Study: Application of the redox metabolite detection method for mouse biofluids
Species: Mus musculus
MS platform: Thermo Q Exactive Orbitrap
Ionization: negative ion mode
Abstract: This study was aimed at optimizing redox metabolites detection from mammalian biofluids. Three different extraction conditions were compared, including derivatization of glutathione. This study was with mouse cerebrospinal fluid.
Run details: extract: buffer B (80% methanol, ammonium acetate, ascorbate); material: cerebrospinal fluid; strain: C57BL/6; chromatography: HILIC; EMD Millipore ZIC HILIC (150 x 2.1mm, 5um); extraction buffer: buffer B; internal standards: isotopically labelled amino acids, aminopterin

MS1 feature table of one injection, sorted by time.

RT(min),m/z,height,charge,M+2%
7.79,296.054,5.6e4,-,-
7.79,268.802,4.9e4,-,-
7.79,173.002,3.7e4,-,-
7.79,263.042,2.4e4,-,-
7.81,327.058,3.0e4,-,-
7.82,135.022,1.9e5,-,-
7.82,115.004,1.7e5,-,-
7.82,248.047,1.6e5,-,-
7.82,317.033,1.1e5,1,-
7.82,323.080,1.1e5,-,-
7.82,169.015,8.5e4,-,-
7.82,334.993,7.6e4,-,-
7.82,164.837,7.3e4,-,-
7.82,236.939,7.0e4,-,-
7.82,306.053,4.9e4,-,-
7.82,230.031,4.7e4,-,-
7.82,316.982,4.6e4,-,-
7.82,157.015,4.2e4,-,-
7.82,266.805,3.8e4,-,-
7.82,113.061,3.2e4,-,-
7.82,316.037,2.5e4,-,-
7.82,368.863,2.1e4,-,-
7.82,116.983,2.0e4,-,-
7.84,307.049,1.6e5,-,-
7.84,250.948,1.0e5,-,-
7.84,238.937,7.2e4,-,-
7.84,252.945,7.1e4,-,-
7.84,74.962,4.3e4,-,-
7.84,241.145,4.2e4,-,-
7.84,149.010,3.9e4,-,-
7.84,324.059,2.7e4,-,-
7.84,234.159,2.6e4,-,-
7.84,348.057,2.5e4,-,-
7.84,312.901,2.5e4,-,-
7.87,350.074,1.3e5,-,-
7.87,103.004,1.3e5,-,-
7.87,214.957,9.1e4,-,-
7.87,331.030,7.3e4,-,-
7.87,152.996,6.6e4,-,-
7.87,408.968,6.6e4,-,-
